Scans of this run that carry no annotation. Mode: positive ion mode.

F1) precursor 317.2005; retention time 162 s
- abundant (above 30% of base peak): 84.9301; 162.9531; 180.9650
- less abundant (10-30%): 198.9778
- low abundance (below 10%): 102.9429; 119.0599; 121.0762; 131.0619; 133.0762; 147.0596; 152.9677; 159.0948; 161.0750; 240.9717

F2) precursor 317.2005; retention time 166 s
- abundant (above 30% of base peak): 84.9303; 162.9527; 180.9650
- less abundant (10-30%): 198.9769
- low abundance (below 10%): 102.9443; 119.0606; 133.0776; 134.9558; 145.0787; 147.0966; 161.0740; 171.0960; 177.0697; 240.9740

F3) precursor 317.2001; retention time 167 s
- abundant (above 30% of base peak): 84.9306; 162.9530; 180.9650
- less abundant (10-30%): 198.9770
- low abundance (below 10%): 102.9426; 133.0768; 134.9545; 143.0603; 145.0795; 157.0795; 159.0934; 161.0750; 163.9554; 240.9727

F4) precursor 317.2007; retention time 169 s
- abundant (above 30% of base peak): 162.9530; 180.9648
- less abundant (10-30%): 84.9302; 198.9764
- low abundance (below 10%): 102.9429; 107.0586; 121.0766; 133.0788; 134.9534; 145.0785; 147.0931; 177.0687; 183.0975; 240.9732

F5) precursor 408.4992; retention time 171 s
- abundant (above 30% of base peak): 136.9517; 154.9637
- less abundant (10-30%): 172.9749; 288.9208; 290.9700; 353.9509
- low abundance (below 10%): 58.9300; 290.9134; 328.9954; 338.9815; 359.9939; 373.9528

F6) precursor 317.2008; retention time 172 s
- abundant (above 30% of base peak): 162.9529; 180.9652
- less abundant (10-30%): 84.9303; 198.9768
- low abundance (below 10%): 102.9428; 105.0434; 134.9541; 159.0957; 163.9565; 183.0962; 240.9731

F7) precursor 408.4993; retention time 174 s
- abundant (above 30% of base peak): 136.9514; 154.9627
- less abundant (10-30%): 172.9749; 297.9764
- low abundance (below 10%): 162.9539; 193.9414; 250.9281; 260.0521; 337.9956

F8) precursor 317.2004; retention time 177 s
- abundant (above 30% of base peak): 84.9302; 162.9530; 180.9648
- less abundant (10-30%): 198.9772
- low abundance (below 10%): 93.0409; 102.9429; 105.0430; 107.0589; 119.0606; 134.9539; 157.0802; 171.0969; 177.0723; 240.9719

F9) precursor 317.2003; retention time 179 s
- abundant (above 30% of base peak): 84.9300; 162.9527; 180.9650
- less abundant (10-30%): 198.9770; 240.9716
- low abundance (below 10%): 105.0438; 107.0583; 134.9558; 145.0789; 159.0956; 161.0757; 173.1143; 181.9646; 183.0988

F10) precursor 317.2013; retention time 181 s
- abundant (above 30% of base peak): 84.9302; 162.9527; 180.9650
- less abundant (10-30%): 198.9770
- low abundance (below 10%): 102.9435; 107.0595; 119.0617; 121.0751; 131.0616; 133.0767; 134.9549; 145.0775; 161.0749; 240.9719

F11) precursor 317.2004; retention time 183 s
- abundant (above 30% of base peak): 162.9527; 180.9648
- less abundant (10-30%): 84.9308; 198.9771
- low abundance (below 10%): 93.0414; 102.9437; 105.0426; 119.0602; 133.0773; 134.9553; 143.0621; 152.9688; 171.0954; 240.9708

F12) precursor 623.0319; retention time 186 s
- abundant (above 30% of base peak): 477.9858; 540.0036; 623.0317
- less abundant (10-30%): 331.9440; 393.9634; 413.9709; 415.9662; 455.9821; 475.9896; 541.0052; 558.0157
- low abundance (below 10%): 289.9305; 351.9506; 457.9795

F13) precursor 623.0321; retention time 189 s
- abundant (above 30% of base peak): 477.9849; 540.0041; 623.0318
- less abundant (10-30%): 331.9447; 393.9636; 413.9713; 415.9662; 455.9832; 475.9904; 558.0150
- low abundance (below 10%): 289.9308; 351.9514; 457.9796; 541.0060

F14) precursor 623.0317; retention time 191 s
- abundant (above 30% of base peak): 477.9844; 540.0038; 623.0317
- less abundant (10-30%): 393.9637; 413.9702; 415.9665; 455.9824; 475.9894; 558.0150
- low abundance (below 10%): 289.9297; 331.9439; 351.9505; 457.9794; 541.0090

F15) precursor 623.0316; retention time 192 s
- abundant (above 30% of base peak): 477.9857; 540.0037; 623.0315
- less abundant (10-30%): 393.9633; 413.9710; 415.9662; 455.9829; 475.9885; 558.0148
- low abundance (below 10%): 289.9319; 331.9435; 351.9514; 457.9789; 541.0067

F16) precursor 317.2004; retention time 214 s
- abundant (above 30% of base peak): 84.9301; 162.9525; 180.9646
- less abundant (10-30%): 198.9769
- low abundance (below 10%): 91.0255; 102.9425; 119.0587; 133.0791; 134.9542; 145.0776; 163.9558; 171.0959; 173.1116; 240.9729

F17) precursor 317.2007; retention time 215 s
- abundant (above 30% of base peak): 162.9530; 180.9651
- less abundant (10-30%): 84.9305; 198.9776
- low abundance (below 10%): 107.0594; 133.0784; 134.9570; 145.0811; 147.0955; 157.0805; 159.0963; 161.0753; 163.9558; 240.9729

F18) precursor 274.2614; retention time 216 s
- abundant (above 30% of base peak): 274.2614
- less abundant (10-30%): 88.0464; 106.0595; 256.2500
- low abundance (below 10%): 70.0341; 84.9301; 107.0657; 134.9573; 136.9475; 152.9221; 170.9353; 172.9353; 194.9162; 196.9955

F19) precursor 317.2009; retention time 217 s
- abundant (above 30% of base peak): 84.9301; 162.9525; 180.9650
- less abundant (10-30%): 198.9766
- low abundance (below 10%): 102.9421; 105.0428; 119.0594; 131.0611; 145.0779; 147.0592; 147.0926; 181.9667; 197.1153; 240.9740

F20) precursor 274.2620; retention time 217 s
- abundant (above 30% of base peak): 274.2606
- less abundant (10-30%): 106.0597; 256.2520
- low abundance (below 10%): 88.0478; 102.0641; 119.0620; 134.9537; 136.9504; 152.9218; 154.9580; 156.9873; 212.2193; 230.2296; 257.2526

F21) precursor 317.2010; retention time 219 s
- abundant (above 30% of base peak): 162.9529; 180.9649
- less abundant (10-30%): 84.9302; 198.9772
- low abundance (below 10%): 93.0413; 102.9435; 105.0418; 107.0577; 119.0623; 131.0616; 134.9573; 161.0758; 177.0738; 240.9718

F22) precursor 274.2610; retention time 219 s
- abundant (above 30% of base peak): 274.2623
- less abundant (10-30%): 106.0593; 256.2476
- low abundance (below 10%): 67.0200; 84.9314; 85.0708; 88.0475; 121.0722; 134.8963; 137.0740; 152.9227; 170.9334; 188.9479; 257.2534

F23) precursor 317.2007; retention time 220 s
- abundant (above 30% of base peak): 162.9528; 180.9648
- less abundant (10-30%): 84.9308; 198.9776
- low abundance (below 10%): 105.0425; 107.0585; 119.0597; 131.0621; 134.9555; 143.0628; 145.0787; 161.0761; 163.9553; 240.9728

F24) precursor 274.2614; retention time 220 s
- abundant (above 30% of base peak): 274.2613
- less abundant (10-30%): 256.2508
- low abundance (below 10%): 70.0310; 88.0462; 102.0655; 106.0596; 116.9733; 118.8972; 152.9226; 154.9218; 170.9372; 212.2205; 230.2337; 257.2539

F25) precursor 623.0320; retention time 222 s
- abundant (above 30% of base peak): 477.9850; 540.0037; 558.0148; 623.0317
- less abundant (10-30%): 331.9449; 393.9628; 413.9700; 415.9665; 455.9830; 475.9897; 541.0055
- low abundance (below 10%): 289.9314; 351.9520; 457.9777

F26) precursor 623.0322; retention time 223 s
- abundant (above 30% of base peak): 477.9846; 540.0042; 623.0319
- less abundant (10-30%): 331.9452; 393.9632; 413.9710; 415.9666; 455.9829; 475.9905; 541.0055; 558.0151
- low abundance (below 10%): 289.9320; 351.9502; 457.9791

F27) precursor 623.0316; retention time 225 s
- abundant (above 30% of base peak): 540.0040; 623.0313
- less abundant (10-30%): 393.9636; 415.9664; 455.9825; 475.9902; 477.9850; 558.0153
- low abundance (below 10%): 289.9312; 331.9441; 351.9512; 413.9712; 457.9788; 541.0070

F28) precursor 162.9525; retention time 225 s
- abundant (above 30% of base peak): 84.9302
- less abundant (10-30%): 102.9442; 116.9407
- low abundance (below 10%): 134.9344; 145.9550

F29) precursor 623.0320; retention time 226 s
- abundant (above 30% of base peak): 540.0040; 623.0320
- less abundant (10-30%): 393.9640; 413.9709; 455.9831; 475.9893; 477.9859; 541.0062; 558.0151
- low abundance (below 10%): 289.9316; 331.9450; 351.9513; 415.9676; 478.9852

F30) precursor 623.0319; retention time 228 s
- abundant (above 30% of base peak): 540.0036; 623.0313
- less abundant (10-30%): 331.9440; 393.9634; 413.9708; 415.9661; 455.9823; 475.9901; 477.9857; 558.0153
- low abundance (below 10%): 289.9322; 351.9504; 457.9790; 541.0045

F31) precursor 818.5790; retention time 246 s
- abundant (above 30% of base peak): 142.0635; 196.1150; 255.1556; 340.2504; 453.3389; 454.3398; 566.4250; 567.4299
- less abundant (10-30%): 114.0657; 227.1595; 341.2527
- low abundance (below 10%): 143.0648; 455.3454; 568.4315

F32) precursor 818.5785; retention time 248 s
- abundant (above 30% of base peak): 142.0635; 255.1562; 340.2489; 453.3395; 566.4272
- less abundant (10-30%): 114.0654; 196.1151; 227.1596; 341.2535; 454.3430; 567.4280
- low abundance (below 10%): 143.0662; 256.1619; 455.3428

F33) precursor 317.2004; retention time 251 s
- abundant (above 30% of base peak): 84.9306; 162.9531; 180.9647
- low abundance (below 10%): 102.9447; 107.0579; 119.0591; 121.0750; 131.0609; 145.0792; 159.0963; 161.0744; 173.0766; 198.9773; 240.9733

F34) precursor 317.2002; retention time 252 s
- abundant (above 30% of base peak): 84.9304; 162.9529; 180.9646
- less abundant (10-30%): 105.0429; 107.0589; 119.0605; 133.0777; 145.0777; 198.9770; 240.9726
- low abundance (below 10%): 157.0804; 159.0955; 171.0959; 185.1163

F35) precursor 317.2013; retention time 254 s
- abundant (above 30% of base peak): 84.9303; 162.9530; 180.9651; 198.9776
- less abundant (10-30%): 105.0428; 119.0603; 145.0776; 159.0955; 161.0760; 240.9717
- low abundance (below 10%): 107.0600; 117.0447; 121.0756; 133.0762

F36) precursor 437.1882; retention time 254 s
- abundant (above 30% of base peak): 437.1903
- less abundant (10-30%): 152.9254; 180.9673; 188.8999
- low abundance (below 10%): 136.9494; 154.9189; 160.9118; 204.8717; 217.9863; 220.9276; 222.8826; 240.8916; 282.8913; 316.8810

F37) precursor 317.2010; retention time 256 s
- abundant (above 30% of base peak): 84.9304; 162.9527; 180.9651; 198.9778
- less abundant (10-30%): 93.0424; 105.0417; 119.0595; 133.0780; 161.0743; 240.9718
- low abundance (below 10%): 79.0246; 121.0776; 159.0948; 173.1126

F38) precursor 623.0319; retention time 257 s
- abundant (above 30% of base peak): 540.0037; 623.0316
- less abundant (10-30%): 393.9639; 413.9705; 415.9672; 455.9832; 475.9899; 477.9857; 558.0157
- low abundance (below 10%): 289.9305; 331.9445; 351.9517; 457.9798; 541.0063

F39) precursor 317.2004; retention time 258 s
- abundant (above 30% of base peak): 84.9306; 162.9527; 180.9646
- less abundant (10-30%): 119.0604; 161.0751; 198.9751
- low abundance (below 10%): 91.0253; 105.0422; 131.0613; 133.0777; 145.0792; 147.0586; 159.0965; 171.0983

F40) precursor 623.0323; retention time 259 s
- abundant (above 30% of base peak): 477.9856; 540.0041; 623.0320
- less abundant (10-30%): 393.9636; 413.9707; 415.9673; 455.9836; 475.9895; 558.0149
- low abundance (below 10%): 289.9312; 331.9439; 351.9504; 457.9799; 541.0064

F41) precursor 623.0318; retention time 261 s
- abundant (above 30% of base peak): 477.9850; 540.0038; 623.0317
- less abundant (10-30%): 393.9637; 413.9708; 415.9664; 455.9828; 475.9892; 558.0148
- low abundance (below 10%): 289.9313; 331.9448; 351.9525; 457.9805; 541.0074

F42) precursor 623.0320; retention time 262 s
- abundant (above 30% of base peak): 477.9851; 540.0042; 623.0317
- less abundant (10-30%): 331.9438; 393.9639; 413.9706; 415.9669; 455.9829; 475.9903; 558.0143
- low abundance (below 10%): 289.9324; 351.9520; 457.9796; 541.0067

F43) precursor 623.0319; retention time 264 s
- abundant (above 30% of base peak): 540.0035; 623.0317
- less abundant (10-30%): 393.9634; 455.9818; 475.9908; 477.9854; 558.0157
- low abundance (below 10%): 289.9317; 331.9443; 351.9511; 413.9709; 415.9669; 457.9779; 541.0080

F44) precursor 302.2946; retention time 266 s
- abundant (above 30% of base peak): 302.2934
- less abundant (10-30%): 84.9301; 162.9536; 180.9651; 284.2814
- low abundance (below 10%): 81.0424; 88.0448; 93.0406; 102.0656; 105.0428; 119.0589; 143.0611; 145.0795; 164.9866

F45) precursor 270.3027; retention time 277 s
- abundant (above 30% of base peak): 270.3033
- less abundant (10-30%): 186.2027
- low abundance (below 10%): 74.9001; 85.0717; 102.1029; 105.0160; 136.9474; 152.9239; 162.9505; 168.0758; 170.9365; 184.1846; 187.2068; 188.9503

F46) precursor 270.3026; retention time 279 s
- abundant (above 30% of base peak): 270.3027
- less abundant (10-30%): 186.2032
- low abundance (below 10%): 74.9006; 84.9296; 85.0711; 102.1006; 114.1041; 136.9501; 152.9246; 157.0790; 184.1859; 187.2060

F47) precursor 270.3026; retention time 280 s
- abundant (above 30% of base peak): 186.2025; 270.3027
- low abundance (below 10%): 85.0722; 95.0580; 102.1017; 133.0769; 152.9239; 154.9647; 170.9356; 184.1860; 187.2062

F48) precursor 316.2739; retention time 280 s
- abundant (above 30% of base peak): 84.9292; 119.0608; 162.9535; 180.9652; 255.2175
- less abundant (10-30%): 88.0459; 105.0430; 107.0598; 133.0752; 157.0806; 161.0736; 169.0806; 183.0953; 198.9769

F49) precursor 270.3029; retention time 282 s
- abundant (above 30% of base peak): 270.3027
- less abundant (10-30%): 186.2027
- low abundance (below 10%): 74.9018; 85.0726; 102.0999; 103.1041; 128.1194; 136.9483; 148.9896; 152.9222; 154.9649; 170.9346; 184.1858; 188.9494

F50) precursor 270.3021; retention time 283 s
- abundant (above 30% of base peak): 186.2029; 270.3029
- low abundance (below 10%): 84.9290; 102.1007; 105.0421; 145.0815; 152.9205; 170.9359; 172.9336; 184.1885; 187.2074; 188.9017; 188.9476; 268.2520

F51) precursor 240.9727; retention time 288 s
- abundant (above 30% of base peak): 84.9304
- less abundant (10-30%): 102.9435; 162.9530; 180.9652
- low abundance (below 10%): 120.9533; 134.9563; 147.9292; 152.9655; 182.9668; 198.9228; 198.9784

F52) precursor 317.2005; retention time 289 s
- abundant (above 30% of base peak): 84.9299; 162.9526; 180.9649
- less abundant (10-30%): 91.0265; 105.0431; 107.0605; 119.0602; 121.0755; 131.0600; 133.0779; 145.0787; 147.0572; 159.0964; 161.0751

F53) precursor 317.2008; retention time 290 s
- abundant (above 30% of base peak): 84.9301; 133.0782; 162.9530; 180.9644
- less abundant (10-30%): 105.0439; 107.0597; 119.0596; 145.0805; 159.0960; 161.0764; 173.1122; 187.0952; 197.1113; 198.9774

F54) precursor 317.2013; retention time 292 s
- abundant (above 30% of base peak): 84.9306; 133.0777; 162.9529; 180.9649
- less abundant (10-30%): 93.0415; 105.0432; 107.0578; 109.0738; 119.0590; 131.0607; 143.0608; 147.0943; 161.0755; 198.9776

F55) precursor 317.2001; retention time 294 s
- abundant (above 30% of base peak): 84.9301; 145.0785; 162.9530; 180.9650
- less abundant (10-30%): 91.0256; 93.0416; 107.0588; 119.0611; 133.0771; 135.0571; 161.0750; 173.1121; 175.0921; 198.9752

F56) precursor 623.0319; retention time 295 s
- abundant (above 30% of base peak): 477.9856; 540.0040; 623.0319
- less abundant (10-30%): 393.9649; 413.9702; 455.9820; 475.9897; 558.0154
- low abundance (below 10%): 289.9318; 331.9436; 351.9515; 415.9668; 457.9780; 541.0063

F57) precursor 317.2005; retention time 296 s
- abundant (above 30% of base peak): 84.9298; 119.0615; 162.9532; 180.9648
- less abundant (10-30%): 105.0429; 107.0589; 131.0601; 133.0780; 145.0786; 157.0809; 159.0950; 173.1109; 191.0866; 198.9765

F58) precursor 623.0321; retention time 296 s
- abundant (above 30% of base peak): 477.9852; 540.0040; 623.0319
- less abundant (10-30%): 331.9430; 393.9640; 413.9709; 415.9670; 455.9828; 475.9901; 558.0146
- low abundance (below 10%): 289.9307; 351.9510; 457.9808; 541.0068

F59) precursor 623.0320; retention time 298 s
- abundant (above 30% of base peak): 477.9858; 540.0038; 623.0320
- less abundant (10-30%): 393.9647; 413.9708; 415.9666; 455.9830; 475.9893; 558.0154
- low abundance (below 10%): 289.9304; 331.9437; 351.9529; 353.9480; 541.0081

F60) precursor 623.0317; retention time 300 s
- abundant (above 30% of base peak): 477.9859; 540.0043; 558.0150; 623.0322
- less abundant (10-30%): 393.9647; 413.9713; 415.9669; 455.9835; 475.9894
- low abundance (below 10%): 289.9310; 331.9449; 351.9516; 457.9803; 541.0079

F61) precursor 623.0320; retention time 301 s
- abundant (above 30% of base peak): 477.9858; 540.0043; 623.0317
- less abundant (10-30%): 393.9634; 413.9708; 415.9663; 455.9820; 475.9894; 558.0151
- low abundance (below 10%): 289.9312; 331.9435; 351.9509; 457.9792; 541.0063

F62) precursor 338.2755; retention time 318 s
- abundant (above 30% of base peak): 105.0435; 338.2757
- less abundant (10-30%): 234.2065
- low abundance (below 10%): 106.0447; 162.9529; 179.9436; 197.9561; 224.9233; 234.9061; 237.2202

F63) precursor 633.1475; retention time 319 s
- abundant (above 30% of base peak): 633.1497
- low abundance (below 10%): 317.1978; 622.0356

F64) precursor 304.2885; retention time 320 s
- abundant (above 30% of base peak): 234.2068; 304.2896
- less abundant (10-30%): 235.2095; 302.2730
- low abundance (below 10%): 94.0325; 131.0625; 133.0767; 136.9867; 157.0816; 161.1083; 164.9529; 164.9879; 180.9657; 276.9916

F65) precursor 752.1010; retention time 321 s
- abundant (above 30% of base peak): 427.8453; 429.8424; 431.8409
- less abundant (10-30%): 348.9220; 350.9170; 430.8480; 433.8511
- low abundance (below 10%): 352.9197; 368.9301; 403.8441; 428.8470; 432.8458; 434.8506; 435.8640

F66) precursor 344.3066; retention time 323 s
- abundant (above 30% of base peak): 88.0471; 283.2512
- less abundant (10-30%): 106.0579; 206.9102; 284.2544; 344.3048
- low abundance (below 10%): 70.0323; 85.0723; 160.9035; 162.9528; 188.8975; 224.9201; 242.9312; 342.3026

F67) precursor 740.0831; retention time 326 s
- abundant (above 30% of base peak): 429.8412; 431.8399; 433.8399
- less abundant (10-30%): 350.9205; 427.8457; 430.8445; 432.8412; 740.0828
- low abundance (below 10%): 308.2249; 351.9243; 352.9166; 401.8459; 428.8482; 738.0817

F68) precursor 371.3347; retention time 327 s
- abundant (above 30% of base peak): 371.3343
- less abundant (10-30%): 214.9004; 284.9971; 309.1081
- low abundance (below 10%): 136.9512; 140.8918; 149.1080; 188.9022; 250.9532; 297.9777; 310.1100; 315.1260; 331.1995; 369.2078

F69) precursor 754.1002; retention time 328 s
- abundant (above 30% of base peak): 429.8419; 431.8402; 433.8418
- less abundant (10-30%): 350.9204; 430.8447; 432.8455
- low abundance (below 10%): 348.9232; 352.9180; 401.8455; 403.8462; 427.8399; 428.8494; 434.8459; 435.8558

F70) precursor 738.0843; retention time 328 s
- abundant (above 30% of base peak): 427.8435; 429.8418; 431.8399
- less abundant (10-30%): 348.9251; 350.9221; 430.8463; 433.8402
- low abundance (below 10%): 281.0389; 352.9126; 368.9266; 374.7803; 401.8417; 432.8492; 738.0851

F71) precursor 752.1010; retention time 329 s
- abundant (above 30% of base peak): 427.8430; 429.8420; 431.8410
- less abundant (10-30%): 348.9203; 350.9218; 430.8452; 432.8472; 433.8454
- low abundance (below 10%): 352.9165; 372.7798; 401.8445; 403.8430; 428.8462; 435.8525

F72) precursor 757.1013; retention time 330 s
- abundant (above 30% of base peak): 431.8397; 433.8421
- less abundant (10-30%): 350.9192; 432.8434
- low abundance (below 10%): 351.9238; 352.9174; 353.9200; 403.8391; 429.8443; 430.8467; 434.8489; 435.8550

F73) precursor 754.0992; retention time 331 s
- abundant (above 30% of base peak): 429.8404; 431.8409; 433.8436
- less abundant (10-30%): 350.9190; 430.8427; 432.8427
- low abundance (below 10%): 86.0647; 348.9217; 352.9185; 374.7741; 401.8398; 427.8402; 428.8542; 435.8549

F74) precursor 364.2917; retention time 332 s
- abundant (above 30% of base peak): 105.0441; 364.2898
- less abundant (10-30%): 260.2230
- low abundance (below 10%): 79.0235; 84.9305; 106.0434; 160.9314; 162.9540; 173.1077; 229.1120; 235.0514

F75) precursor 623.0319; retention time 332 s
- abundant (above 30% of base peak): 477.9861; 540.0039; 558.0157; 623.0313
- less abundant (10-30%): 393.9638; 413.9709; 415.9662; 455.9830; 475.9901
- low abundance (below 10%): 289.9319; 331.9451; 351.9503; 457.9781; 541.0076

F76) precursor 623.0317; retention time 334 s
- abundant (above 30% of base peak): 477.9849; 540.0042; 623.0312
- less abundant (10-30%): 393.9639; 413.9713; 415.9667; 455.9833; 475.9901; 558.0148
- low abundance (below 10%): 289.9305; 331.9448; 351.9517; 457.9767; 541.0070

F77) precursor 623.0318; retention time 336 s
- abundant (above 30% of base peak): 540.0043; 623.0321
- less abundant (10-30%): 393.9637; 415.9656; 455.9823; 475.9896; 477.9857; 558.0145
- low abundance (below 10%): 289.9327; 331.9450; 351.9511; 413.9699; 457.9785; 541.0059

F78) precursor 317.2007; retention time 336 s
- abundant (above 30% of base peak): 105.0435; 119.0597; 162.9534; 180.9646; 248.2236
- less abundant (10-30%): 84.9312; 93.0410; 133.0774; 143.0643; 157.0792; 159.0974; 173.1129; 177.0691; 185.1143

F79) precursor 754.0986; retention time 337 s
- abundant (above 30% of base peak): 429.8408; 431.8401; 433.8430
- less abundant (10-30%): 350.9190; 432.8422
- low abundance (below 10%): 348.9195; 352.9176; 374.7802; 403.8409; 427.8435; 428.8459; 430.8453; 434.8443; 435.8531

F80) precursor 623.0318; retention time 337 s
- abundant (above 30% of base peak): 477.9847; 540.0043; 623.0320
- less abundant (10-30%): 331.9449; 393.9639; 413.9715; 415.9663; 455.9837; 475.9901; 558.0155
- low abundance (below 10%): 289.9320; 290.9149; 351.9513; 541.0046

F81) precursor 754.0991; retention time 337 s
- abundant (above 30% of base peak): 429.8405; 431.8410; 433.8417
- less abundant (10-30%): 350.9203; 430.8458; 432.8450
- low abundance (below 10%): 348.9221; 352.9179; 401.8445; 403.8410; 427.8419; 428.8476; 434.8461; 435.8517

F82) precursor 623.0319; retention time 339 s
- abundant (above 30% of base peak): 477.9857; 540.0034; 558.0156; 623.0322
- less abundant (10-30%): 393.9634; 413.9696; 415.9671; 455.9824; 475.9908
- low abundance (below 10%): 289.9313; 331.9437; 351.9508; 457.9786; 541.0082

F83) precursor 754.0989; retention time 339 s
- abundant (above 30% of base peak): 429.8412; 431.8419
- less abundant (10-30%): 350.9205; 430.8463; 432.8462; 433.8442
- low abundance (below 10%): 348.9226; 352.9186; 401.8437; 403.8426; 427.8436; 428.8460; 434.8494; 435.8533

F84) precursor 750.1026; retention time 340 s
- abundant (above 30% of base peak): 427.8428; 429.8419; 431.8426
- less abundant (10-30%): 350.9201; 430.8450; 433.8557
- low abundance (below 10%): 348.9194; 352.9179; 372.7827; 399.8548; 401.8506; 403.8415; 428.8426; 432.8483

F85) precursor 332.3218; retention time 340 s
- abundant (above 30% of base peak): 91.0263; 240.2539; 332.3221
- less abundant (10-30%): 241.2580; 330.3062
- low abundance (below 10%): 93.0400; 143.0637; 187.0941; 211.1252; 214.8978; 215.1236; 232.9202; 250.9241; 260.2260

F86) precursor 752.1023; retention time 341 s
- abundant (above 30% of base peak): 427.8435; 429.8420; 431.8418
- less abundant (10-30%): 348.9275; 350.9178; 352.9249; 432.8410; 433.8482
- low abundance (below 10%): 403.8425; 428.8470; 430.8444; 435.8616; 577.5240; 750.5414

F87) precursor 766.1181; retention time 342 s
- abundant (above 30% of base peak): 427.8443; 429.8419; 431.8414; 433.8474
- less abundant (10-30%): 350.9199; 430.8447; 432.8456
- low abundance (below 10%): 348.9221; 352.9186; 372.7819; 403.8439; 428.8467; 686.1929; 766.1116

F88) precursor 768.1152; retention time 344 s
- abundant (above 30% of base peak): 429.8423; 431.8401; 433.8464
- less abundant (10-30%): 350.9184; 430.8454; 432.8473
- low abundance (below 10%): 158.9417; 194.9865; 290.8401; 348.9136; 352.9164; 428.8419; 434.8544; 768.1158

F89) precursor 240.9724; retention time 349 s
- abundant (above 30% of base peak): 84.9305; 180.9655
- less abundant (10-30%): 162.9536; 198.9751
- low abundance (below 10%): 102.9400; 105.0448; 110.0773; 124.0660; 132.9039; 134.9550; 138.9878; 146.0672

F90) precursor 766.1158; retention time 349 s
- abundant (above 30% of base peak): 427.8418; 429.8413; 431.8401
- less abundant (10-30%): 350.9168; 430.8465; 433.8462
- low abundance (below 10%): 348.9187; 352.9231; 372.7826; 403.8423; 428.8451; 432.8433; 434.8462; 766.1176

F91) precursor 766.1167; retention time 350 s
- abundant (above 30% of base peak): 427.8425; 429.8418; 431.8411
- less abundant (10-30%): 348.9229; 350.9206; 430.8453; 432.8452; 433.8468
- low abundance (below 10%): 352.9186; 372.7781; 403.8449; 428.8456; 434.8481; 766.1136

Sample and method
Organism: Cyanobacteria
Instrument: maXis
Method: C18 reversed phase, ESI, maXis Q-TOF
Project: Cyanobacteria extracts and fractions - LC-MSMS
MassIVE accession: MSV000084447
